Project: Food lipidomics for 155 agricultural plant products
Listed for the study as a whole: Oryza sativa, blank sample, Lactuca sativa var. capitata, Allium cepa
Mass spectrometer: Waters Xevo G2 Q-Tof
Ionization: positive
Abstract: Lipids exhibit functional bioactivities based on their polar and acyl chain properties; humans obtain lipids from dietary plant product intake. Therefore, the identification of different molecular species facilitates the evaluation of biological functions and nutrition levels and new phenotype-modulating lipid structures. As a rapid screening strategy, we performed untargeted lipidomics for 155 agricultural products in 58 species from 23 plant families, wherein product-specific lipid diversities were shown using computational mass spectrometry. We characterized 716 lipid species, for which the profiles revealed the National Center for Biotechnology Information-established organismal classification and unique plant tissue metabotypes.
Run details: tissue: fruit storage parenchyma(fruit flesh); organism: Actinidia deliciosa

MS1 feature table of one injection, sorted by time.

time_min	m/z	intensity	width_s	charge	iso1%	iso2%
1.63	438.969	2.9e2	2	-	-	-
1.63	155.968	6.3e2	2	-	-	-
1.63	301.220	4.2e2	3	-	-	-
1.64	170.132	4.1e2	2	-	-	-
1.64	197.005	2.6e2	3	-	-	-
1.64	171.148	4.6e2	2	-	-	-
1.64	144.982	2.4e2	3	-	-	-
1.65	182.986	2.5e2	4	-	-	-
1.65	193.033	2.4e2	2	-	-	-
1.65	111.091	2.7e2	5	-	-	-
1.65	129.107	2.4e2	2	-	-	-
1.66	403.239	3.4e2	2	-	-	-
1.66	438.981	3.6e2	2	-	-	-
1.66	129.018	3.1e2	1	-	-	-
1.68	272.255	3.7e2	3	-	-	-
1.68	460.961	2.3e2	2	-	-	-
1.69	520.338	3.9e2	4	-	-	-
1.69	521.355	2.8e2	1	-	-	-
1.70	197.004	2.5e2	2	-	-	-
1.70	230.988	3.4e2	2	-	-	-
1.70	147.932	9.5e2	4	-	-	-
1.70	128.108	2.9e2	2	-	-	-
1.71	182.986	3.3e2	1	-	-	-
1.71	393.987	3.1e2	3	-	-	-
1.71	213.180	2.8e2	1	-	-	-
1.72	391.287	3.6e2	2	-	-	-
1.72	114.088	3.7e2	2	-	-	-
1.72	538.355	2.3e2	3	-	-	-
1.73	538.343	4.9e2	5	-	-	-
1.73	403.228	2.7e2	1	-	-	-
1.73	144.983	2.6e2	3	-	-	-
1.74	111.088	2.4e2	5	-	-	-
1.75	326.380	7.0e2	2	1	29	-
1.75	197.001	4.3e2	2	-	-	-
1.75	171.150	5.4e2	4	-	-	-
1.75	438.978	4.0e2	2	-	-	-
1.75	129.020	2.6e2	2	-	-	-
1.75	251.185	2.5e2	1	-	-	-
1.77	171.145	7.6e2	3	-	-	-
1.77	113.071	2.4e2	3	-	-	-
1.77	171.059	4.0e2	3	-	-	-
1.77	255.232	3.1e2	2	-	-	-
1.77	438.985	2.6e2	4	-	-	-
1.78	149.024	5.2e2	2	-	-	-
1.79	149.923	4.3e2	2	-	-	-
1.79	547.366	9.4e2	3	-	-	-
1.79	393.987	3.7e2	3	-	-	-
1.79	147.031	2.7e2	3	-	-	-
1.80	190.957	7.3e2	8	-	-	-
1.80	169.130	2.4e2	3	-	-	-
1.80	533.356	4.7e2	2	-	-	-
1.80	620.387	4.0e2	2	-	-	-
1.81	519.344	7.1e2	2	-	-	-
1.81	199.169	6.5e2	5	-	-	-
1.81	575.380	3.2e2	2	-	-	-
1.82	547.341	6.3e2	3	1	34	-
1.82	437.978	4.4e2	2	-	-	-
1.82	188.958	7.7e2	14	-	-	-
1.82	228.233	6.6e2	4	-	-	-
1.82	588.387	3.5e2	1	-	-	-
1.82	561.354	2.5e2	2	-	-	-
1.82	546.375	1.0e3	2	-	-	-
1.82	197.001	3.4e2	2	-	-	-
1.82	129.104	2.8e2	3	-	-	-
1.83	468.389	3.0e2	2	-	-	-
1.83	118.085	2.2e2	8	-	-	-
1.83	149.931	8.8e2	8	-	-	-
1.83	506.331	7.7e2	4	-	-	-
1.83	391.290	3.5e2	2	-	-	-
1.83	129.021	2.9e2	2	-	-	-
1.83	564.349	2.4e2	2	-	-	-
1.84	171.149	6.2e2	6	-	-	-
1.84	547.370	5.3e2	1	-	-	-
1.84	147.931	8.6e2	12	-	-	-
1.84	489.309	3.8e2	1	-	-	-
1.84	460.958	2.2e2	2	-	-	-
1.85	251.189	2.8e2	1	-	-	-
1.86	207.150	3.6e2	2	-	-	-
1.86	129.100	2.3e2	4	-	-	-
1.87	170.132	5.1e2	3	-	-	-
1.87	190.962	4.9e2	4	-	-	-
1.88	155.974	3.1e2	2	-	-	-
1.88	171.135	2.6e2	2	-	-	-
1.88	393.990	3.7e2	2	-	-	-
1.88	169.133	3.6e2	4	-	-	-
1.88	393.977	3.0e2	3	-	-	-
1.88	230.991	2.8e2	3	-	-	-
1.89	147.028	2.7e2	2	-	-	-
1.90	149.023	4.0e2	7	-	-	-
1.90	227.200	3.3e2	1	-	-	-
1.91	363.309	4.3e2	3	-	-	-
1.91	188.953	5.3e2	4	-	-	-
1.91	128.104	3.3e2	2	-	-	-
1.91	111.090	2.8e2	9	-	-	-
1.93	207.157	3.3e2	1	-	-	-
1.93	319.280	2.3e2	3	-	-	-
1.93	170.128	4.8e2	4	-	-	-
1.94	155.108	3.3e2	2	-	-	-
1.94	144.985	3.3e2	2	-	-	-
1.94	139.121	2.4e2	3	-	-	-
1.94	169.132	2.2e2	4	-	-	-
1.94	299.261	5.3e2	2	-	-	-
1.94	216.019	5.0e2	1	-	-	-
1.94	391.284	2.3e2	2	-	-	-
1.95	199.170	4.3e2	5	-	-	-
1.95	684.932	3.2e2	2	-	-	-
1.95	111.092	2.3e2	4	-	-	-
1.96	230.987	2.9e2	1	-	-	-
1.96	149.025	7.4e2	1	-	-	-
1.96	170.132	4.8e2	5	-	-	-
1.97	219.171	2.9e2	4	-	-	-
1.97	128.109	3.1e2	2	-	-	-
1.97	496.333	2.5e2	1	-	-	-
1.98	111.092	3.1e2	1	-	-	-
1.98	199.165	3.2e2	1	-	-	-
1.99	496.341	3.0e2	1	-	-	-
1.99	438.976	2.8e2	3	-	-	-
1.99	393.983	4.8e2	5	-	-	-
1.99	199.169	2.7e2	4	-	-	-
2.00	188.960	5.7e2	4	-	-	-
2.00	522.352	8.3e2	2	-	-	-
2.00	114.091	3.4e2	1	-	-	-
2.01	522.373	2.6e2	2	-	-	-
2.01	522.358	8.6e2	3	-	-	-
2.02	230.991	3.5e2	2	-	-	-
2.03	437.974	4.0e2	3	-	-	-
2.03	149.022	3.5e2	2	-	-	-
2.03	169.131	3.4e2	4	-	-	-
2.03	409.015	2.4e2	4	-	-	-
2.04	129.096	2.9e2	2	-	-	-
2.05	170.130	4.6e2	4	-	-	-
2.05	147.027	3.9e2	2	-	-	-
2.05	190.956	7.5e2	2	-	-	-
2.05	523.361	4.0e2	3	-	-	-
2.07	107.069	3.7e2	3	-	-	-
2.07	129.018	3.0e2	2	-	-	-
2.07	169.134	3.3e2	2	-	-	-
2.08	190.961	6.8e2	1	-	-	-
2.08	139.121	3.0e2	3	-	-	-
2.08	147.029	2.8e2	4	-	-	-
2.08	438.986	2.6e2	3	-	-	-
2.08	437.972	2.3e2	2	-	-	-
2.09	336.326	7.8e2	2	-	-	-
2.09	393.989	2.9e2	3	-	-	-
2.10	171.146	5.4e2	6	-	-	-
2.10	255.229	3.0e2	1	-	-	-
2.10	301.211	2.9e2	5	-	-	-
2.11	391.284	5.4e2	2	-	-	-
2.11	170.127	4.9e2	1	-	-	-
2.11	128.106	3.9e2	2	-	-	-
2.12	129.102	5.5e2	1	-	-	-
2.12	149.025	4.2e2	5	-	-	-
2.12	129.022	3.5e2	4	-	-	-
2.15	170.133	5.6e2	5	-	-	-
2.15	118.084	3.2e2	3	-	-	-
2.17	352.321	9.4e2	4	-	-	-
2.17	624.442	5.2e2	4	1	37	-
2.17	353.319	2.8e2	3	-	-	-
2.18	588.363	8.7e2	5	1	46	-
2.18	312.362	3.8e2	5	-	-	-
2.19	567.286	4.8e2	5	-	-	-
2.21	188.958	6.2e2	6	-	-	-
2.21	169.131	3.5e2	7	-	-	-
2.22	179.071	4.0e2	4	-	-	-
2.22	301.221	3.5e2	4	-	-	-
2.22	149.021	2.2e2	3	-	-	-
2.23	151.122	3.5e2	4	-	-	-
2.24	125.106	3.7e2	3	-	-	-
2.25	170.129	5.1e2	9	-	-	-
2.25	183.148	3.5e2	6	-	-	-
2.25	199.171	2.5e2	7	-	-	-
2.26	129.098	3.9e2	5	-	-	-
2.27	346.286	6.0e2	3	-	-	-
2.29	393.981	3.5e2	4	-	-	-
2.29	337.240	2.9e2	5	-	-	-
2.29	242.190	2.4e2	3	-	-	-
2.30	185.118	9.4e2	4	-	-	-
2.30	391.287	3.8e2	4	-	-	-
2.30	169.135	3.4e2	5	-	-	-
2.32	188.953	7.2e2	2	-	-	-
2.32	149.024	6.4e2	7	-	-	-
2.32	409.018	3.3e2	4	-	-	-
2.33	300.285	2.3e2	3	-	-	-
2.34	193.033	2.6e2	2	-	-	-
2.34	301.219	2.7e2	2	-	-	-
2.34	726.469	2.6e2	3	-	-	-
2.34	128.109	2.5e2	5	-	-	-
2.36	151.126	2.4e2	1	-	-	-
2.36	188.963	6.1e2	2	-	-	-
2.36	190.961	6.0e2	2	-	-	-
2.36	257.269	5.3e2	2	-	-	-
2.36	437.974	2.3e2	4	-	-	-
2.37	171.149	6.2e2	16	-	-	-
2.37	183.142	4.2e2	2	-	-	-
2.40	580.398	8.6e2	4	1	41	-
2.40	524.371	3.2e2	3	-	-	-
2.40	129.104	2.7e2	3	-	-	-
2.41	147.932	7.7e2	4	-	-	-
2.41	618.423	4.6e2	2	-	-	-
2.41	111.092	3.8e2	7	-	-	-
